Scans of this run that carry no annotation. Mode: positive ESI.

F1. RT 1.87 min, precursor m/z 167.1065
102.971; 37
105.034; 999
105.070; 40
107.086; 374
109.065; 286
121.065; 33
121.101; 173
123.080; 125
125.096; 113
131.086; 98
138.986; 34
143.975; 64
149.023; 40
149.060; 66
149.096; 282
149.132; 35
167.106; 376

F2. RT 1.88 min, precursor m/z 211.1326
105.034; 254
105.070; 245
107.086; 197
109.065; 378
109.101; 229
111.080; 174
113.060; 74
119.086; 192
121.101; 130
123.044; 453
123.080; 250
123.117; 115
125.060; 589
125.096; 168
133.101; 485
135.080; 345
135.117; 177
137.096; 136
140.047; 750
147.080; 151
147.117; 175
149.060; 399
151.112; 272
153.091; 999
155.070; 306
165.091; 184
165.127; 272
175.112; 356
175.148; 164
179.069; 226
182.907; 137
190.934; 164
193.085; 232
193.122; 707
200.918; 647
211.131; 636

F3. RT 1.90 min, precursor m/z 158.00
102.092; 31
106.992; 717
125.003; 999
158.003; 33

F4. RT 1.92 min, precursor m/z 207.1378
105.070; 117
107.086; 133
109.065; 67
109.101; 35
119.086; 176
121.101; 123
123.080; 169
123.117; 165
131.085; 65
133.101; 35
135.081; 35
137.096; 36
143.085; 32
145.101; 75
147.080; 110
147.117; 275
149.096; 911
151.075; 52
155.977; 29
156.093; 47
161.012; 33
161.096; 86
161.133; 64
163.111; 49
165.127; 125
171.117; 49
174.104; 41
189.018; 61
189.091; 34
189.127; 302
196.904; 33
207.138; 999

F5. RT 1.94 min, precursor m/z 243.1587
101.060; 214
105.034; 150
107.086; 301
109.065; 355
109.101; 178
119.086; 223
121.101; 257
123.081; 231
125.096; 303
135.081; 62
137.096; 161
139.075; 106
139.982; 106
140.047; 127
141.091; 134
143.106; 225
147.080; 97
147.117; 108
149.096; 944
153.091; 441
155.070; 130
161.096; 196
161.133; 130
165.127; 62
167.106; 281
179.107; 203
181.049; 113
183.101; 109
189.091; 159
189.127; 173
196.940; 142
197.012; 128
207.102; 274
207.138; 999
219.996; 116
225.148; 120

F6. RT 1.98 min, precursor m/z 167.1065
105.034; 999
105.070; 94
107.086; 675
109.065; 584
121.065; 47
121.101; 320
123.044; 44
123.081; 361
125.096; 279
131.085; 217
139.111; 55
143.975; 52
149.023; 51
149.060; 81
149.096; 514
149.132; 33
167.106; 696

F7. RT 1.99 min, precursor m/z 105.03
103.054; 40
105.034; 999

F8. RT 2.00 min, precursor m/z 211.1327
101.060; 85
105.034; 127
105.070; 157
107.086; 244
109.065; 352
109.101; 279
111.080; 104
113.060; 81
116.966; 101
119.086; 180
121.065; 89
123.080; 214
123.117; 104
125.060; 324
125.096; 143
133.101; 449
135.080; 351
135.116; 186
137.096; 103
141.091; 126
147.117; 157
149.059; 216
151.075; 89
151.112; 249
153.091; 999
157.101; 88
165.091; 121
165.127; 224
167.070; 96
175.112; 306
175.148; 91
179.069; 261
193.086; 206
193.122; 708
200.918; 319
211.131; 678

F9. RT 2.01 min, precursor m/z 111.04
111.044; 236
111.081; 999

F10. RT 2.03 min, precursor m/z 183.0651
113.964; 108
123.044; 999
140.047; 251
141.959; 31
155.070; 393
183.065; 125

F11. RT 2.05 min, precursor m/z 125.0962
105.070; 56
107.049; 22
107.086; 355
109.065; 14
111.021; 11
125.096; 999

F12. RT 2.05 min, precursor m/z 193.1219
105.070; 737
107.086; 353
109.065; 76
109.102; 132
115.054; 46
118.963; 155
119.049; 156
119.085; 413
123.080; 77
131.086; 147
133.064; 366
133.101; 765
135.080; 396
135.117; 243
137.096; 139
138.025; 54
141.979; 87
142.077; 46
147.044; 43
147.080; 173
147.117; 999
149.023; 258
149.060; 48
151.075; 65
151.112; 146
157.101; 312
160.088; 45
161.060; 469
165.055; 45
165.090; 46
165.127; 176
169.973; 320
175.076; 73
175.111; 546
175.148; 173
193.122; 637

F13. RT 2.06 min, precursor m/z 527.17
181.049; 68
185.042; 37
220.071; 32
221.078; 64
267.084; 44
283.152; 8
317.083; 15
329.084; 183
383.130; 92
425.142; 32
465.173; 260
467.152; 129
509.159; 26
527.173; 999

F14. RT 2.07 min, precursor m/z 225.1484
105.070; 199
107.086; 322
109.065; 236
109.101; 160
111.081; 302
119.086; 393
121.065; 114
121.101; 460
123.081; 643
123.117; 156
125.096; 244
127.075; 106
131.086; 87
133.101; 107
135.080; 125
137.096; 275
139.075; 420
141.091; 112
143.107; 174
147.080; 108
147.117; 206
149.096; 660
151.075; 78
161.096; 204
161.133; 299
165.091; 102
165.128; 291
167.106; 220
171.117; 85
179.106; 116
179.143; 188
189.091; 102
189.127; 268
207.102; 193
207.138; 999
225.145; 239

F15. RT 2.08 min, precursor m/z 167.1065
105.034; 999
105.070; 90
107.086; 859
109.065; 546
121.065; 33
121.101; 390
123.044; 37
123.080; 220
125.060; 37
125.096; 239
131.086; 184
139.111; 53
143.975; 40
149.023; 51
149.060; 58
149.096; 919
167.106; 965

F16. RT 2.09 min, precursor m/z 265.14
105.070; 7
111.044; 16
119.085; 8
121.065; 6
131.086; 7
145.101; 7
147.080; 20
149.058; 7
159.081; 14
159.116; 8
161.095; 8
163.075; 7
165.091; 9
173.059; 8
175.076; 14
177.091; 16
187.112; 18
189.091; 19
191.070; 17
193.086; 21
201.127; 7
205.085; 8
205.122; 19
207.099; 188
218.997; 6
229.121; 15
242.012; 6
242.056; 21
247.132; 18
265.141; 999

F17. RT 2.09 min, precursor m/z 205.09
139.051; 51
145.101; 17
149.024; 44
161.065; 192
163.028; 18
163.112; 18
183.078; 446
205.091; 999

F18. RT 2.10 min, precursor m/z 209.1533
105.070; 271
107.086; 465
109.065; 386
109.101; 353
111.081; 151
119.086; 273
121.065; 280
121.101; 383
123.081; 867
123.117; 267
125.060; 142
125.096; 584
127.075; 126
131.085; 354
133.101; 781
135.080; 346
135.117; 158
139.112; 505
145.028; 125
145.101; 208
147.117; 143
149.059; 294
149.096; 519
149.132; 382
151.076; 154
151.112; 904
153.091; 407
163.111; 177
163.148; 401
167.142; 108
173.132; 461
177.054; 433
191.070; 180
191.106; 222
191.143; 605
209.153; 999

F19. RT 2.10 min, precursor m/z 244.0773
105.034; 680
105.070; 34
110.976; 44
116.966; 118
116.986; 45
128.986; 108
139.983; 82
146.996; 38
149.096; 30
150.099; 32
157.034; 34
158.996; 165
163.075; 127
167.070; 188
167.106; 97
170.998; 31
174.991; 34
175.074; 36
177.007; 122
183.101; 100
193.086; 48
194.051; 40
194.944; 30
195.101; 201
208.140; 99
211.096; 33
213.112; 171
215.057; 41
220.958; 36
220.992; 999

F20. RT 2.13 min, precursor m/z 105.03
103.055; 66
105.034; 999

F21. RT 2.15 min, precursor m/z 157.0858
103.054; 63
111.081; 999
121.065; 178
121.101; 72
129.091; 60
139.075; 171
139.112; 89
157.084; 357

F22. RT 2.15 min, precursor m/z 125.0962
105.070; 41
107.049; 12
107.086; 309
109.065; 16
125.096; 999

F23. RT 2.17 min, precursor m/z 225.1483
101.060; 94
105.070; 87
107.086; 183
109.065; 152
109.101; 72
111.081; 190
119.086; 169
121.065; 82
121.101; 202
123.081; 332
125.096; 256
127.075; 55
131.086; 50
133.101; 64
135.080; 80
137.096; 203
139.075; 126
141.091; 49
143.107; 58
147.080; 74
147.117; 174
149.096; 428
155.106; 48
161.096; 108
161.132; 138
165.090; 59
165.128; 149
167.106; 202
171.117; 46
179.107; 70
179.143; 92
189.090; 51
189.127; 217
207.103; 90
207.138; 999
225.148; 145

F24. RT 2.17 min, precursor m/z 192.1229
105.034; 32
111.081; 284
116.966; 41
117.966; 70
129.091; 74
134.104; 42
139.075; 38
140.983; 82
157.086; 574
167.977; 71
168.978; 200
175.096; 999

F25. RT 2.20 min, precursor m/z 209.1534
105.070; 155
107.086; 282
109.065; 302
109.101; 311
111.081; 146
119.086; 149
121.065; 173
121.101; 265
123.081; 999
123.117; 120
125.096; 342
127.075; 111
131.086; 143
133.101; 560
135.080; 202
135.117; 90
137.096; 75
145.029; 72
145.101; 147
149.060; 249
149.096; 200
149.132; 217
151.075; 152
151.112; 798
153.091; 278
163.075; 68
163.111; 222
163.148; 84
167.143; 151
173.132; 247
177.054; 285
181.086; 63
191.070; 124
191.107; 191
191.143; 245
209.154; 412

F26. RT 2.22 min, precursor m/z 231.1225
105.070; 39
107.086; 177
111.081; 746
119.085; 50
121.064; 76
121.101; 685
125.096; 51
129.091; 152
131.086; 230
139.075; 187
139.112; 170
149.096; 454
157.086; 664
159.080; 58
167.107; 515
171.116; 53
173.095; 45
175.096; 999
177.090; 83
185.117; 137
195.101; 160
213.112; 572
231.121; 579

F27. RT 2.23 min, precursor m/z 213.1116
105.034; 27
105.070; 70
107.049; 83
107.086; 211
109.065; 75
109.102; 80
111.081; 237
119.086; 94
121.065; 38
121.101; 398
123.081; 109
125.060; 35
125.096; 157
131.086; 177
133.101; 25
135.080; 92
135.117; 130
137.096; 97
139.075; 100
149.096; 237
153.055; 25
153.091; 129
155.071; 39
157.086; 208
159.117; 82
163.076; 54
167.070; 196
167.106; 294
171.065; 24
175.096; 189
177.092; 142
177.127; 69
177.164; 130
195.102; 240
195.138; 69
213.112; 999

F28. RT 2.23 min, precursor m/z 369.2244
105.034; 6
145.028; 19
175.041; 7
177.054; 44
286.152; 6
295.153; 8
351.176; 55
351.214; 111
369.225; 999

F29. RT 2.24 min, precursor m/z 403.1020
113.024; 90
123.044; 389
139.039; 875
147.044; 64
151.039; 875
163.039; 157
165.055; 99
177.055; 34
181.049; 34
191.034; 112
205.049; 112
209.044; 55
223.060; 77
233.044; 116
251.055; 999
261.042; 54
263.055; 379
285.076; 50
303.085; 48

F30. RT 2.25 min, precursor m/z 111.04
106.622; 999

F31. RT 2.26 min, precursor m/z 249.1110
105.034; 29
105.070; 23
107.086; 12
113.964; 31
121.065; 13
121.101; 11
129.070; 56
131.085; 74
133.065; 24
141.070; 13
143.085; 28
145.065; 14
145.101; 27
147.080; 11
149.096; 41
157.065; 37
159.080; 215
161.096; 137
171.080; 41
171.116; 12
173.059; 23
173.096; 22
187.075; 176
189.091; 109
189.127; 31
191.106; 28
199.075; 42
204.078; 87
205.089; 25
216.078; 31
221.116; 27
227.104; 35
231.062; 26
231.101; 87
231.138; 27
249.111; 999

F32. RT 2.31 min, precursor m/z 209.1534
103.055; 75
105.070; 191
106.042; 75
107.086; 299
109.065; 346
109.101; 239
111.081; 177
119.086; 154
121.065; 191
121.101; 310
123.081; 999
123.117; 99
125.096; 236
127.076; 84
131.086; 195
133.101; 468
135.080; 225
135.116; 86
137.096; 92
145.101; 175
147.117; 90
149.060; 272
149.096; 244
149.132; 265
151.075; 180
151.112; 934
153.091; 265
163.111; 233
163.148; 77
167.143; 175
173.132; 278
177.054; 277
191.070; 166
191.106; 203
191.143; 289
209.153; 492

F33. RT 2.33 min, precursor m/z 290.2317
107.085; 50
109.102; 360
111.081; 41
123.081; 158
125.096; 50
127.075; 67
127.112; 717
133.101; 57
139.039; 141
140.042; 49
149.132; 62
151.112; 219
153.018; 39
153.091; 49
167.142; 40
181.049; 41
191.143; 202
209.153; 999
227.164; 519
246.012; 65
249.044; 67
267.055; 484
272.223; 36

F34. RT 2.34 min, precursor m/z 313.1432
107.049; 50
121.064; 49
123.080; 45
125.060; 131
127.039; 45
135.044; 51
151.039; 999
155.106; 42
163.111; 53
169.049; 91
207.081; 45
209.098; 53
209.117; 245
211.075; 655
221.096; 147
223.076; 160
225.091; 624
231.080; 106
231.116; 190
233.097; 49
235.075; 237
236.083; 118
237.091; 780
239.106; 100
248.083; 52
249.090; 482
249.127; 278
251.105; 324
253.086; 99
253.122; 118
259.111; 653
262.098; 73
267.053; 43
277.122; 831
281.136; 46
295.133; 120

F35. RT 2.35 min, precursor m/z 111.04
102.244; 999
104.181; 903
104.230; 997

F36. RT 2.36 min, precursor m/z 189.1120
107.086; 216
125.096; 999
131.086; 34
135.080; 84
137.987; 53
143.107; 43
153.091; 59
161.096; 42
165.982; 114
171.101; 105
189.112; 311

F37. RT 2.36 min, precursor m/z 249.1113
105.034; 17
105.070; 17
109.065; 13
119.085; 13
128.062; 19
129.070; 54
131.085; 84
133.065; 17
141.070; 14
143.085; 25
144.056; 16
145.064; 20
145.101; 14
149.096; 19
157.065; 54
159.080; 202
161.096; 110
170.072; 15
171.081; 49
173.060; 22
187.075; 204
189.091; 115
189.127; 26
191.106; 17
199.075; 31
203.070; 15
204.078; 94
205.089; 17
216.078; 33
218.093; 13
219.101; 19
221.117; 33
227.104; 70
231.101; 94
231.138; 17
249.112; 999

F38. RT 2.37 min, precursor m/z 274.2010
106.037; 65
109.065; 50
110.985; 48
124.082; 50
151.077; 54
153.091; 74
165.090; 46
166.030; 57
169.123; 65
179.107; 101
182.165; 61
183.102; 204
221.116; 68
221.993; 102
230.165; 73
233.078; 999
239.060; 70
239.127; 92
248.010; 115
251.061; 126
251.087; 486
274.201; 445

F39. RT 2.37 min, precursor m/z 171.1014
101.096; 59
107.086; 640
109.101; 40
111.045; 39
111.081; 101
117.070; 43
125.096; 999
135.080; 128
139.039; 41
153.091; 97
171.100; 77

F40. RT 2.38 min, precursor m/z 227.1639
105.070; 78
107.086; 177
109.065; 83
109.101; 999
111.081; 80
116.966; 40
119.086; 123
121.028; 162
121.101; 221
123.081; 610
123.117; 79
125.096; 368
127.075; 143
127.112; 334
131.086; 75
133.101; 313
135.080; 121
135.116; 55
137.096; 69
139.112; 94
145.101; 48
147.117; 43
149.096; 84
149.132; 243
151.112; 885
153.091; 103
163.112; 71
165.055; 259
167.143; 98
169.122; 149
173.132; 242
191.107; 52
191.143; 305
209.117; 49
209.153; 557
227.164; 39

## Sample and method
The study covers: Homo sapiens, Felis catus
MS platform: qExactive
Sample: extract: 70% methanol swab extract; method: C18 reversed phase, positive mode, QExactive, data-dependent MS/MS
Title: Fermentation Festival Samples GNPS
Repository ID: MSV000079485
